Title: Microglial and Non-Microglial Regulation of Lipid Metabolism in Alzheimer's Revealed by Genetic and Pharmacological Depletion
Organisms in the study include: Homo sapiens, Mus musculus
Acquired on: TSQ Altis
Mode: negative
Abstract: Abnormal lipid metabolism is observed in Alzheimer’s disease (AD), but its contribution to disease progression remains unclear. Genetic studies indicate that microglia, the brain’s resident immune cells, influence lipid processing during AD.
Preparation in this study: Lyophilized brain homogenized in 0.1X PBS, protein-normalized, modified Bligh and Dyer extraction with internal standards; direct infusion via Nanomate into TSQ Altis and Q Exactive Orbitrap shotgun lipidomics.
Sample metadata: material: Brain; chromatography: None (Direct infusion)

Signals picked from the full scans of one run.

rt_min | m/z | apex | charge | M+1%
0.13 | 905.3 | 6.5e4 | - | -
0.13 | 706.9 | 6.5e4 | - | -
0.13 | 957.2 | 6.2e4 | - | -
0.13 | 934.5 | 6.1e4 | - | -
0.13 | 985.3 | 5.8e4 | - | -
0.13 | 641.9 | 5.8e4 | - | -
0.13 | 824.2 | 5.8e4 | - | -
0.13 | 641.3 | 5.8e4 | - | -
0.13 | 665.6 | 5.8e4 | - | -
0.13 | 915.0 | 5.4e4 | - | -
0.13 | 621.5 | 5.2e4 | - | -
0.13 | 643.5 | 4.4e4 | - | -
0.15 | 681.6 | 1.3e5 | - | -
0.15 | 760.6 | 1.3e5 | - | -
0.15 | 761.7 | 1.2e5 | - | -
0.15 | 600.4 | 1.2e5 | - | -
0.15 | 866.5 | 1.1e5 | - | -
0.15 | 717.1 | 1.1e5 | - | -
0.15 | 682.3 | 1.0e5 | 1 | 59
0.15 | 904.6 | 9.5e4 | 1 | 77
0.15 | 674.8 | 9.2e4 | - | -
0.15 | 846.1 | 8.7e4 | - | -
0.15 | 673.1 | 8.6e4 | - | -
0.15 | 926.4 | 8.4e4 | - | -
0.15 | 657.2 | 8.4e4 | - | -
0.15 | 668.0 | 8.0e4 | - | -
0.15 | 869.1 | 7.9e4 | - | -
0.15 | 626.9 | 7.7e4 | - | -
0.15 | 675.9 | 7.6e4 | - | -
0.15 | 951.5 | 7.6e4 | - | -
0.15 | 810.1 | 7.6e4 | - | -
0.15 | 831.1 | 7.5e4 | - | -
0.15 | 964.0 | 7.3e4 | - | -
0.15 | 868.2 | 7.2e4 | - | -
0.15 | 692.5 | 7.0e4 | - | -
0.15 | 936.8 | 6.4e4 | - | -
0.15 | 672.3 | 6.3e4 | - | -
0.15 | 958.1 | 6.3e4 | 1 | 81
0.15 | 902.6 | 6.1e4 | - | -
0.15 | 930.6 | 5.4e4 | - | -
0.15 | 980.0 | 5.2e4 | - | -
0.16 | 788.2 | 2.1e5 | - | -
0.16 | 819.5 | 1.3e5 | - | -
0.16 | 812.5 | 1.3e5 | - | -
0.16 | 779.7 | 1.3e5 | - | -
0.16 | 663.2 | 1.1e5 | - | -
0.16 | 735.9 | 1.1e5 | - | -
0.16 | 850.5 | 1.0e5 | 1 | 77
0.16 | 858.5 | 9.8e4 | - | -
0.16 | 814.3 | 9.2e4 | - | -
0.16 | 634.9 | 9.0e4 | - | -
0.16 | 800.4 | 8.6e4 | - | -
0.16 | 731.6 | 8.5e4 | - | -
0.16 | 666.5 | 8.3e4 | - | -
0.16 | 917.4 | 7.8e4 | - | -
0.16 | 928.8 | 7.6e4 | - | -
0.16 | 815.9 | 7.6e4 | - | -
0.16 | 906.1 | 7.6e4 | - | -
0.16 | 941.1 | 7.4e4 | - | -
0.16 | 633.5 | 7.3e4 | - | -
0.16 | 903.3 | 7.2e4 | - | -
0.16 | 989.3 | 7.0e4 | - | -
0.16 | 992.9 | 7.0e4 | - | -
0.16 | 733.3 | 6.9e4 | - | -
0.16 | 619.3 | 6.9e4 | - | -
0.16 | 925.9 | 6.8e4 | - | -
0.16 | 975.9 | 6.6e4 | - | -
0.16 | 939.9 | 6.5e4 | - | -
0.16 | 703.8 | 6.4e4 | - | -
0.16 | 614.9 | 6.3e4 | - | -
0.16 | 612.3 | 6.2e4 | - | -
0.16 | 950.6 | 5.5e4 | - | -
0.16 | 668.7 | 5.3e4 | - | -
0.16 | 638.2 | 5.2e4 | - | -
0.16 | 994.3 | 4.5e4 | - | -
0.17 | 952.6 | 1.4e5 | 1 | 46
0.17 | 779.3 | 1.2e5 | - | -
0.17 | 729.7 | 1.1e5 | - | -
0.17 | 723.7 | 1.0e5 | - | -
0.17 | 804.1 | 1.0e5 | - | -
0.17 | 896.5 | 9.1e4 | - | -
0.17 | 707.4 | 8.8e4 | - | -
0.17 | 694.1 | 8.8e4 | - | -
0.17 | 881.2 | 8.7e4 | - | -
0.17 | 829.0 | 8.6e4 | - | -
0.17 | 920.1 | 8.6e4 | - | -
0.17 | 608.8 | 8.6e4 | - | -
0.17 | 661.6 | 8.4e4 | - | -
0.17 | 613.0 | 8.1e4 | - | -
0.17 | 981.3 | 7.1e4 | - | -
0.17 | 932.8 | 7.0e4 | - | -
0.17 | 937.7 | 6.5e4 | 1 | 84
0.17 | 899.4 | 6.2e4 | - | -
0.17 | 874.6 | 6.1e4 | - | -
0.17 | 690.6 | 5.9e4 | - | -
0.17 | 986.1 | 5.9e4 | - | -
0.17 | 916.9 | 5.6e4 | - | -
0.17 | 973.1 | 5.4e4 | - | -
0.17 | 911.2 | 4.9e4 | - | -
0.19 | 710.4 | 1.6e5 | - | -
0.19 | 738.7 | 1.3e5 | - | -
0.19 | 765.5 | 1.1e5 | - | -
0.19 | 817.5 | 1.1e5 | - | -
0.19 | 704.6 | 1.0e5 | - | -
0.19 | 660.0 | 1.0e5 | - | -
0.19 | 660.9 | 9.8e4 | - | -
0.19 | 659.2 | 9.6e4 | - | -
0.19 | 665.0 | 9.6e4 | - | -
0.19 | 645.1 | 9.2e4 | - | -
0.19 | 870.4 | 9.0e4 | - | -
0.19 | 757.1 | 8.5e4 | - | -
0.19 | 638.8 | 8.4e4 | - | -
0.19 | 942.8 | 8.3e4 | - | -
0.19 | 697.8 | 8.3e4 | - | -
0.19 | 948.4 | 8.3e4 | - | -
0.19 | 625.4 | 8.0e4 | - | -
0.19 | 782.4 | 7.9e4 | - | -
0.19 | 652.2 | 7.8e4 | - | -
0.19 | 987.9 | 7.6e4 | - | -
0.19 | 623.3 | 7.5e4 | - | -
0.19 | 658.1 | 7.5e4 | - | -
0.19 | 670.2 | 7.4e4 | - | -
0.19 | 914.3 | 7.0e4 | - | -
0.19 | 929.4 | 6.9e4 | - | -
0.19 | 941.8 | 6.7e4 | - | -
0.19 | 637.4 | 6.5e4 | - | -
0.19 | 940.3 | 6.2e4 | - | -
0.19 | 950.0 | 6.0e4 | - | -
0.19 | 611.3 | 5.9e4 | - | -
0.19 | 935.8 | 5.8e4 | - | -
0.19 | 980.8 | 5.7e4 | - | -
0.19 | 978.4 | 5.6e4 | - | -
0.20 | 845.5 | 1.1e5 | - | -
0.20 | 721.5 | 1.1e5 | - | -
0.20 | 848.3 | 1.0e5 | 1 | 56
0.20 | 704.2 | 9.3e4 | - | -
0.20 | 868.5 | 9.1e4 | - | -
0.20 | 926.7 | 9.0e4 | - | -
0.20 | 669.1 | 8.6e4 | - | -
0.20 | 909.4 | 8.5e4 | - | -
0.20 | 719.1 | 8.1e4 | - | -
0.20 | 799.0 | 8.0e4 | - | -
0.20 | 696.3 | 7.8e4 | - | -
0.20 | 618.2 | 7.8e4 | - | -
0.20 | 801.2 | 7.5e4 | - | -
0.20 | 956.3 | 6.8e4 | - | -
0.20 | 960.8 | 6.4e4 | 1 | 82
0.20 | 983.5 | 6.1e4 | - | -
0.20 | 913.8 | 5.4e4 | - | -
0.21 | 809.6 | 1.3e5 | - | -
0.21 | 742.0 | 1.2e5 | - | -
0.21 | 601.4 | 1.0e5 | - | -
0.21 | 692.2 | 8.9e4 | - | -
0.21 | 689.3 | 8.6e4 | - | -
0.21 | 660.5 | 8.1e4 | - | -
0.21 | 893.8 | 8.0e4 | - | -
0.21 | 655.6 | 7.9e4 | - | -
0.21 | 610.8 | 7.7e4 | - | -
0.21 | 758.0 | 7.6e4 | - | -
0.21 | 785.8 | 7.6e4 | - | -
0.21 | 733.0 | 7.5e4 | - | -
0.21 | 619.1 | 7.5e4 | - | -
0.21 | 602.0 | 7.1e4 | - | -
0.21 | 622.8 | 7.1e4 | - | -
0.21 | 613.9 | 6.8e4 | - | -
0.21 | 608.1 | 6.6e4 | - | -
0.21 | 632.6 | 5.8e4 | - | -
0.21 | 931.8 | 5.7e4 | - | -
0.21 | 996.9 | 4.9e4 | - | -
0.23 | 778.5 | 2.1e5 | - | -
0.23 | 784.2 | 1.1e5 | - | -
0.23 | 857.5 | 1.0e5 | - | -
0.23 | 606.7 | 1.0e5 | - | -
0.23 | 682.8 | 9.7e4 | - | -
0.23 | 626.4 | 9.2e4 | - | -
0.23 | 610.4 | 9.1e4 | - | -
0.23 | 715.4 | 8.7e4 | - | -
0.23 | 712.9 | 8.6e4 | - | -
0.23 | 755.5 | 8.4e4 | - | -
0.23 | 855.2 | 8.1e4 | - | -
0.23 | 607.7 | 8.1e4 | - | -
0.23 | 674.5 | 8.0e4 | - | -
0.23 | 631.7 | 7.8e4 | - | -
0.23 | 921.1 | 7.7e4 | - | -
0.23 | 992.6 | 7.5e4 | - | -
0.23 | 977.1 | 7.0e4 | - | -
0.23 | 969.8 | 5.3e4 | - | -
0.23 | 991.6 | 4.4e4 | - | -
0.24 | 743.3 | 1.1e5 | - | -
0.24 | 826.8 | 9.0e4 | 1 | 84
0.24 | 741.2 | 8.8e4 | - | -
0.24 | 705.1 | 8.8e4 | - | -
0.24 | 782.1 | 8.0e4 | - | -
0.24 | 783.0 | 8.0e4 | - | -
0.24 | 904.1 | 7.7e4 | - | -
0.24 | 690.4 | 7.6e4 | - | -
0.24 | 927.8 | 7.6e4 | - | -
0.24 | 698.4 | 7.6e4 | - | -
0.24 | 609.9 | 7.3e4 | - | -
0.24 | 613.5 | 6.4e4 | - | -
0.24 | 615.9 | 6.3e4 | - | -
0.25 | 754.8 | 1.4e5 | - | -
0.25 | 723.4 | 1.3e5 | - | -
0.25 | 975.3 | 8.9e4 | - | -
0.25 | 859.2 | 8.7e4 | - | -
0.25 | 611.8 | 8.7e4 | - | -
0.25 | 696.7 | 8.6e4 | - | -
0.25 | 714.7 | 8.0e4 | - | -
0.25 | 713.8 | 8.0e4 | - | -
0.25 | 699.6 | 8.0e4 | - | -
0.25 | 892.3 | 7.9e4 | - | -
0.25 | 802.2 | 7.9e4 | - | -
0.25 | 656.8 | 7.8e4 | - | -
0.25 | 966.8 | 7.7e4 | - | -
0.25 | 945.2 | 7.7e4 | - | -
0.25 | 630.9 | 7.7e4 | - | -
0.25 | 671.3 | 7.5e4 | - | -
0.25 | 653.0 | 7.3e4 | - | -
0.25 | 645.6 | 6.7e4 | - | -
0.25 | 996.0 | 5.0e4 | - | -
0.27 | 808.5 | 1.4e5 | - | -
0.27 | 798.6 | 1.2e5 | - | -
0.27 | 865.2 | 1.0e5 | - | -
0.27 | 854.5 | 9.8e4 | - | -
0.27 | 723.0 | 9.0e4 | - | -
0.27 | 760.3 | 8.4e4 | - | -
0.27 | 657.6 | 6.9e4 | - | -
0.27 | 979.6 | 6.2e4 | - | -
0.27 | 707.8 | 6.1e4 | - | -
0.27 | 908.0 | 5.4e4 | - | -
0.28 | 880.1 | 8.9e4 | - | -
0.28 | 953.6 | 8.6e4 | - | -
0.28 | 691.2 | 8.6e4 | - | -
0.28 | 601.0 | 7.2e4 | - | -
0.28 | 965.8 | 7.1e4 | - | -
0.28 | 919.5 | 7.0e4 | - | -
0.28 | 902.2 | 5.2e4 | - | -
0.28 | 646.5 | 4.7e4 | - | -
0.29 | 745.2 | 1.2e5 | - | -
0.29 | 793.3 | 9.9e4 | - | -
0.29 | 719.6 | 9.8e4 | - | -
0.29 | 666.2 | 7.8e4 | - | -
0.29 | 714.3 | 7.7e4 | - | -
0.29 | 906.4 | 7.4e4 | - | -
0.29 | 931.1 | 7.4e4 | - | -
0.29 | 874.3 | 7.3e4 | - | -
0.29 | 909.9 | 5.2e4 | - | -
0.29 | 997.5 | 5.2e4 | - | -
0.29 | 995.3 | 5.1e4 | - | -
0.29 | 934.2 | 4.2e4 | - | -
0.31 | 787.0 | 1.6e5 | - | -
0.31 | 684.2 | 1.4e5 | - | -
0.31 | 804.3 | 1.1e5 | - | -
0.31 | 859.5 | 9.2e4 | - | -
0.31 | 827.5 | 8.7e4 | - | -
0.31 | 618.6 | 8.7e4 | - | -
0.31 | 881.5 | 8.7e4 | - | -
0.31 | 731.9 | 8.7e4 | - | -
0.31 | 969.4 | 8.6e4 | - | -
0.31 | 644.8 | 7.4e4 | - | -
0.31 | 978.8 | 6.9e4 | - | -
0.31 | 915.1 | 6.7e4 | - | -
0.31 | 916.9 | 6.7e4 | - | -
0.31 | 671.0 | 6.3e4 | - | -
0.31 | 946.9 | 5.8e4 | - | -
0.31 | 977.5 | 5.3e4 | - | -
0.31 | 643.5 | 5.1e4 | - | -
0.32 | 823.0 | 1.3e5 | - | -
0.32 | 716.2 | 1.1e5 | - | -
0.32 | 783.5 | 1.1e5 | - | -
0.32 | 847.5 | 1.1e5 | - | -
0.32 | 856.6 | 1.1e5 | - | -
0.32 | 819.0 | 1.1e5 | - | -
0.32 | 784.6 | 9.3e4 | 1 | 68
0.32 | 907.0 | 9.0e4 | - | -
0.32 | 663.3 | 8.9e4 | - | -
0.32 | 653.8 | 8.8e4 | - | -
0.32 | 713.3 | 8.6e4 | - | -
0.32 | 651.3 | 8.5e4 | - | -
0.32 | 912.6 | 7.2e4 | - | -
0.32 | 956.3 | 7.0e4 | - | -
0.32 | 695.9 | 6.9e4 | - | -
0.32 | 872.1 | 6.6e4 | - | -
0.32 | 637.7 | 6.5e4 | - | -
0.32 | 917.6 | 6.1e4 | - | -
0.32 | 946.5 | 5.9e4 | - | -
0.32 | 990.7 | 5.6e4 | - | -
0.32 | 961.2 | 5.2e4 | - | -
0.32 | 986.1 | 4.7e4 | - | -
0.33 | 802.7 | 9.0e4 | - | -
0.33 | 662.9 | 7.6e4 | - | -
0.33 | 813.0 | 7.5e4 | - | -
0.33 | 641.9 | 6.9e4 | - | -
0.33 | 980.3 | 6.4e4 | - | -
0.33 | 976.1 | 6.3e4 | - | -
0.33 | 955.5 | 6.1e4 | - | -
0.33 | 949.4 | 5.9e4 | - | -
0.35 | 761.0 | 1.2e5 | - | -
0.35 | 770.8 | 1.1e5 | - | -
0.35 | 736.2 | 1.1e5 | - | -
0.35 | 642.8 | 9.2e4 | - | -
0.35 | 759.7 | 8.9e4 | - | -
0.35 | 830.1 | 8.3e4 | - | -
0.35 | 719.1 | 8.3e4 | - | -
0.35 | 631.1 | 8.1e4 | - | -
0.35 | 683.1 | 7.8e4 | - | -
0.35 | 869.7 | 7.7e4 | - | -
0.35 | 672.4 | 7.2e4 | - | -
0.35 | 601.9 | 7.0e4 | - | -
0.35 | 664.2 | 6.8e4 | - | -
0.35 | 873.9 | 6.4e4 | - | -
0.35 | 612.1 | 6.3e4 | - | -
0.35 | 889.2 | 6.2e4 | - | -
0.35 | 644.3 | 6.1e4 | - | -
0.35 | 933.7 | 5.7e4 | - | -
0.36 | 771.6 | 1.2e5 | - | -
0.36 | 864.6 | 1.1e5 | - | -
0.36 | 850.9 | 9.6e4 | - | -
0.36 | 624.8 | 9.5e4 | - | -
0.36 | 676.9 | 9.1e4 | - | -
0.36 | 801.1 | 8.3e4 | - | -
0.36 | 673.7 | 8.1e4 | - | -
0.36 | 706.4 | 8.1e4 | - | -
0.36 | 669.9 | 7.4e4 | - | -
0.36 | 674.1 | 7.3e4 | - | -
0.36 | 899.2 | 6.4e4 | - | -
0.36 | 985.4 | 6.4e4 | - | -
0.36 | 905.5 | 6.1e4 | - | -
0.36 | 927.5 | 6.0e4 | - | -
0.36 | 972.3 | 5.2e4 | - | -
0.37 | 841.3 | 1.2e5 | - | -
0.37 | 602.8 | 1.0e5 | - | -
0.37 | 740.2 | 9.5e4 | - | -
0.37 | 937.2 | 8.6e4 | - | -
0.37 | 855.0 | 8.6e4 | - | -
0.37 | 889.9 | 8.5e4 | - | -
0.37 | 934.8 | 8.4e4 | - | -
0.37 | 733.8 | 8.0e4 | - | -
0.37 | 785.2 | 8.0e4 | - | -
0.37 | 968.7 | 8.0e4 | 1 | 74
0.37 | 911.6 | 7.3e4 | - | -
0.37 | 608.2 | 6.0e4 | - | -
0.39 | 882.5 | 1.1e5 | - | -
0.39 | 711.1 | 1.0e5 | - | -
0.39 | 816.0 | 9.8e4 | - | -
0.39 | 900.4 | 9.3e4 | - | -
0.39 | 873.0 | 8.2e4 | - | -
0.39 | 682.3 | 8.0e4 | - | -
0.39 | 664.6 | 7.7e4 | - | -
0.39 | 970.8 | 7.5e4 | - | -
0.39 | 713.0 | 7.1e4 | - | -
0.39 | 697.7 | 6.9e4 | - | -
0.39 | 943.0 | 5.7e4 | - | -
0.40 | 844.3 | 1.3e5 | - | -
0.40 | 620.9 | 9.7e4 | - | -
0.40 | 734.2 | 8.1e4 | - | -
0.40 | 958.3 | 7.2e4 | - | -
0.40 | 628.9 | 7.0e4 | - | -
0.40 | 896.9 | 6.8e4 | - | -
0.40 | 635.1 | 6.8e4 | - | -
0.40 | 944.3 | 6.5e4 | - | -
0.40 | 607.3 | 6.2e4 | - | -
0.40 | 627.7 | 6.0e4 | - | -
0.40 | 973.9 | 5.9e4 | - | -
0.40 | 912.9 | 5.4e4 | - | -
0.41 | 692.8 | 1.1e5 | - | -
0.41 | 861.2 | 1.1e5 | 1 | 87
0.41 | 702.7 | 9.3e4 | - | -
0.41 | 824.0 | 8.9e4 | - | -
0.41 | 918.5 | 8.0e4 | - | -
0.41 | 801.6 | 8.0e4 | - | -
0.41 | 657.3 | 7.9e4 | - | -
0.41 | 670.5 | 7.7e4 | - | -
0.41 | 803.4 | 7.7e4 | - | -
0.41 | 665.4 | 7.3e4 | - | -
0.41 | 891.7 | 7.2e4 | - | -
0.41 | 929.0 | 5.3e4 | - | -
0.41 | 669.5 | 4.4e4 | - | -
0.43 | 700.3 | 1.4e5 | - | -
0.43 | 889.6 | 1.3e5 | - | -
0.43 | 658.4 | 1.1e5 | - | -
0.43 | 777.8 | 1.0e5 | - | -
0.43 | 864.0 | 9.9e4 | - | -
0.43 | 737.5 | 9.8e4 | - | -
0.43 | 736.7 | 9.7e4 | - | -
0.43 | 735.7 | 8.7e4 | - | -
0.43 | 906.8 | 8.3e4 | - | -
0.43 | 888.8 | 7.8e4 | - | -
0.43 | 604.6 | 7.2e4 | - | -
0.43 | 902.0 | 7.1e4 | - | -
0.43 | 603.7 | 6.9e4 | - | -
0.43 | 618.2 | 6.1e4 | - | -
0.43 | 963.8 | 5.8e4 | - | -
0.43 | 928.2 | 5.3e4 | - | -
0.43 | 989.9 | 5.2e4 | - | -
0.44 | 725.9 | 1.1e5 | - | -
0.44 | 739.6 | 9.9e4 | - | -
0.44 | 982.5 | 8.8e4 | - | -
0.44 | 828.5 | 8.6e4 | - | -
0.44 | 877.5 | 7.5e4 | - | -
